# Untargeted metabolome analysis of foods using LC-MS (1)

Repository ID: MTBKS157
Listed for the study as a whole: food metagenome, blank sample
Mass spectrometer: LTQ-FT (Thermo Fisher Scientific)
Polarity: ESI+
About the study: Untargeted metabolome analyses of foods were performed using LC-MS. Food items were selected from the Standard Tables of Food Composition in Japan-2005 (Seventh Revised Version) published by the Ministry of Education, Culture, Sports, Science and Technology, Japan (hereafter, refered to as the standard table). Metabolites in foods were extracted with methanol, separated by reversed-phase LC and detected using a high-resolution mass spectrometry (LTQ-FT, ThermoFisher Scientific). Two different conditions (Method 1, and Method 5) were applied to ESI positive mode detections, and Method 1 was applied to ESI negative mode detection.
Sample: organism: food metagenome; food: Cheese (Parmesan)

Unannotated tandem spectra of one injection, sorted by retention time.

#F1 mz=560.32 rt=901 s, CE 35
m/z (Th)	RelativeIntensity
314.2100	5
340.1626	81
350.1289	4
358.0687	3
411.2642	3
412.1021	6
431.2560	17
441.8347	5
442.8624	29
444.7501	20
460.3826	3
471.4392	20
489.3376	16
492.4559	5
500.4854	8
522.0557	4
523.1870	8
524.2630	7
530.0646	4
531.4255	9
542.1854	15
543.3793	100

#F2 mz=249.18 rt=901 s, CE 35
m/z (Th)	RelativeIntensity
117.8833	13
132.1065	6
142.0007	6
148.1285	8
158.9532	7
165.9764	5
172.9265	97
174.8059	11
177.0995	5
191.0227	54
203.0757	7
204.0089	6
207.9568	10
213.0823	4
231.0328	100
232.1622	8

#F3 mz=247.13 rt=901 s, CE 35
m/z (Th)	RelativeIntensity
71.9290	7
117.9880	100
134.8534	8
148.0723	4
183.9457	10
187.1868	4
201.0671	3
205.8902	4
229.0468	18
230.1493	48

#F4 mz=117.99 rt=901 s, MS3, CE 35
m/z (Th)	RelativeIntensity
51.1973	6
71.9368	100

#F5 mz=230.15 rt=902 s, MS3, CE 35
m/z (Th)	RelativeIntensity
71.9765	6
142.1838	6
157.9311	4
184.0511	100
202.1242	13

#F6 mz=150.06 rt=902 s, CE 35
m/z (Th)	RelativeIntensity
103.9971	31
132.9165	100

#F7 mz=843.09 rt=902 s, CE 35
m/z (Th)	RelativeIntensity
239.1278	27
456.7537	22
548.1407	24
648.2742	67
691.1468	51
696.9244	63
713.1628	79
723.2715	31
723.9223	63
727.1725	52
752.2203	82
774.9504	52
807.4745	100
824.6948	84

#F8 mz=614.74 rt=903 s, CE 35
m/z (Th)	RelativeIntensity
364.8690	10
381.1633	9
382.2247	19
398.1926	31
402.2315	14
405.1904	29
432.3550	18
465.2513	16
469.8224	69
472.1174	11
483.2842	48
484.1331	100
485.0136	22
486.2200	49
489.2802	15
495.0606	26
496.2349	34
497.2034	90
498.4239	50
499.0379	15
503.1776	17
513.0309	66
529.0231	35
549.9752	27
555.2089	61
557.0831	46
566.4313	27
568.0836	30
576.0523	57
578.7010	87
595.6778	49

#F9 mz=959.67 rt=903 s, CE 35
m/z (Th)	RelativeIntensity
324.3292	33
830.0512	52
864.1403	100
872.3914	53
915.1547	35
923.0374	96

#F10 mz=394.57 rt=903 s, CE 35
m/z (Th)	RelativeIntensity
147.9760	29
191.1803	17
196.1240	8
228.2142	16
245.2965	10
247.2038	15
263.0151	35
264.0618	49
265.0840	38
266.1507	39
278.2932	17
304.1166	19
305.0523	22
309.1892	9
322.0385	53
322.9005	13
335.0252	12
337.1111	25
343.3545	5
355.9773	16
359.2253	5
367.3507	12
376.2222	100
377.1418	68

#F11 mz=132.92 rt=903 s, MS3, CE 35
m/z (Th)	RelativeIntensity
60.9111	17
74.9123	18
84.9688	36
86.9388	100
88.9756	9
104.9014	98
114.9802	4

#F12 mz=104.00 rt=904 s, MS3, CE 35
m/z (Th)	RelativeIntensity
55.8871	100

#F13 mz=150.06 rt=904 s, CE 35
m/z (Th)	RelativeIntensity
103.8905	28
132.9192	100

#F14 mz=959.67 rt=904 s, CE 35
m/z (Th)	RelativeIntensity
475.9803	100
539.4344	29
570.3738	22
574.2198	45
662.2792	61
677.5831	45
710.1612	57
772.0349	87
885.9970	20
891.2023	41

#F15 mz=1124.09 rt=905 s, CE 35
m/z (Th)	RelativeIntensity
308.8964	100
817.1189	92

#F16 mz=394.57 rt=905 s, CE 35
m/z (Th)	RelativeIntensity
131.9830	11
163.1465	7
193.8548	34
246.1548	12
247.1957	7
248.1147	11
260.0563	11
263.9082	100
264.7709	18
286.7531	5
304.1998	48
306.0959	17
313.8708	12
326.0651	14
330.2961	16
331.0041	18
332.3183	9
333.3929	5
336.3848	41
347.9333	17
348.7010	24
356.8029	8
359.1306	48
375.9682	10
377.3244	20

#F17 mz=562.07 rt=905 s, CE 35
m/z (Th)	RelativeIntensity
244.0598	5
250.1717	4
340.1484	100
341.1666	9
400.1821	7
409.2704	6
412.3153	4
413.0781	5
415.1813	5
431.9932	10
447.3619	4
460.1327	9
471.3004	13
472.3730	4
489.0440	18
504.3615	3
526.1177	9
543.2275	39
544.4424	14
552.4894	5

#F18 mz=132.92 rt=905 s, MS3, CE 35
m/z (Th)	RelativeIntensity
60.8990	18
74.8529	18
84.9075	31
86.9334	100
88.8536	6
104.9377	95
114.8800	5

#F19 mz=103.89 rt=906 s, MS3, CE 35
m/z (Th)	RelativeIntensity
55.8913	100

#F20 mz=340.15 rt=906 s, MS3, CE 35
m/z (Th)	RelativeIntensity
124.9216	27
147.9672	19
250.0189	100
268.2145	27

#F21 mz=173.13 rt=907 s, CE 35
m/z (Th)	RelativeIntensity
98.9344	16
115.1042	10
126.0742	14
127.0522	35
128.1468	4
131.8909	100
138.1693	9
154.9902	35
156.0828	93
163.8312	12

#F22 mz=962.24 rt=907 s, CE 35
m/z (Th)	RelativeIntensity
591.8348	8
656.1612	23
674.6722	12
683.7787	13
691.7807	27
701.4908	21
719.3059	79
816.1669	39
830.7563	55
846.2491	34
847.2394	100
877.9783	20
884.6671	64
888.7047	46
893.6931	8
924.2506	7
944.3105	24

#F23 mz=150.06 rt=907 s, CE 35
m/z (Th)	RelativeIntensity
103.9990	32
132.8860	100

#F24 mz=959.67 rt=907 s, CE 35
m/z (Th)	RelativeIntensity
526.1348	22
725.3130	99
786.8124	20
793.1909	100
809.7093	20
813.2788	43
827.8477	87
830.8393	15
850.0983	37
876.9513	44
923.4266	13

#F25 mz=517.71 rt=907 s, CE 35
m/z (Th)	RelativeIntensity
195.9619	12
286.3230	9
295.3352	28
313.3781	14
337.3776	20
361.1085	18
365.1072	97
366.0801	19
366.9775	11
369.2737	32
385.2451	32
386.0513	20
387.0836	75
388.8170	67
391.1246	21
400.0460	87
401.0584	93
402.0267	33
403.4642	100
405.0582	37
412.2880	15
413.3295	28
421.3807	85
426.4792	13
427.3569	11
428.4512	10
437.1559	30
449.0607	54
453.1708	28
459.5117	24
471.1282	74
473.4153	26
480.1141	47
480.9318	45
481.7761	18
499.7269	27

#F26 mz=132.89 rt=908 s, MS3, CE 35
m/z (Th)	RelativeIntensity
60.9161	18
74.8994	16
84.9619	33
86.9383	100
88.9102	5
104.8518	87
114.8959	6

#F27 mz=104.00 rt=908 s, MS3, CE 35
m/z (Th)	RelativeIntensity
55.8965	100

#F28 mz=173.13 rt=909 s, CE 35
m/z (Th)	RelativeIntensity
111.9744	12
116.0047	49
127.1176	76
127.9427	16
131.9313	100
145.0845	39
156.0690	34

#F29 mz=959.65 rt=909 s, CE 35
m/z (Th)	RelativeIntensity
809.2448	100
843.8660	31
885.2245	35
922.6447	45
935.3178	21

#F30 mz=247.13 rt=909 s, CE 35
m/z (Th)	RelativeIntensity
71.9234	13
117.9424	100
130.0553	3
135.0877	5
184.1371	16
201.0137	5
205.0684	4
229.0798	11
230.1109	97

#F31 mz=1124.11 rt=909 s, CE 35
m/z (Th)	RelativeIntensity
653.2346	23
826.3959	28
914.3870	100
994.7217	19
1101.7372	57

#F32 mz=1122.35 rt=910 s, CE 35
m/z (Th)	RelativeIntensity
443.0429	12
486.5729	11
492.3696	9
566.9229	100
778.1671	27
877.8022	14
990.0066	98
1057.7864	42

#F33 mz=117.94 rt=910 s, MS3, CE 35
m/z (Th)	RelativeIntensity
71.9726	100

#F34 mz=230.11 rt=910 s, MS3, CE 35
m/z (Th)	RelativeIntensity
184.1355	100
202.0944	14

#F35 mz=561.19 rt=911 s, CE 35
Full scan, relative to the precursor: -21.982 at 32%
m/z (Th)	RelativeIntensity
244.0688	3
340.1825	100
430.2682	3
441.0764	3
445.1506	6
460.2387	21
471.2774	20
489.2854	28
502.9555	5
523.1182	4
525.1473	10
542.0618	4
543.3363	89

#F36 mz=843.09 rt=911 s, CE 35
m/z (Th)	RelativeIntensity
543.4169	40
604.9287	40
710.9947	100
713.0380	15
736.1124	15
783.1520	32

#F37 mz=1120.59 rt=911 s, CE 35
m/z (Th)	RelativeIntensity
592.7979	13
949.2753	23
1025.9941	18
1062.4208	100
1084.0586	40

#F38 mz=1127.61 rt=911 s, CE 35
m/z (Th)	RelativeIntensity
356.8376	100
832.4998	9
981.0637	27
997.9399	77
1006.6740	93
1052.6486	16

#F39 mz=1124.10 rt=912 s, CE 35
m/z (Th)	RelativeIntensity
872.8842	58
968.4817	50
993.0491	66
1018.7655	61
1077.8429	100

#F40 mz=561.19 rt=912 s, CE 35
m/z (Th)	RelativeIntensity
243.9930	5
250.0436	7
340.2419	100
341.1403	5
410.0844	3
429.0802	4
430.2215	5
431.2559	3
432.2180	4
442.8792	6
445.0345	16
445.9772	4
447.9077	3
460.3110	16
471.2584	22
489.3685	22
494.4654	4
503.2248	4
515.1165	3
524.6672	10
525.3427	4
543.2950	73
544.3748	8
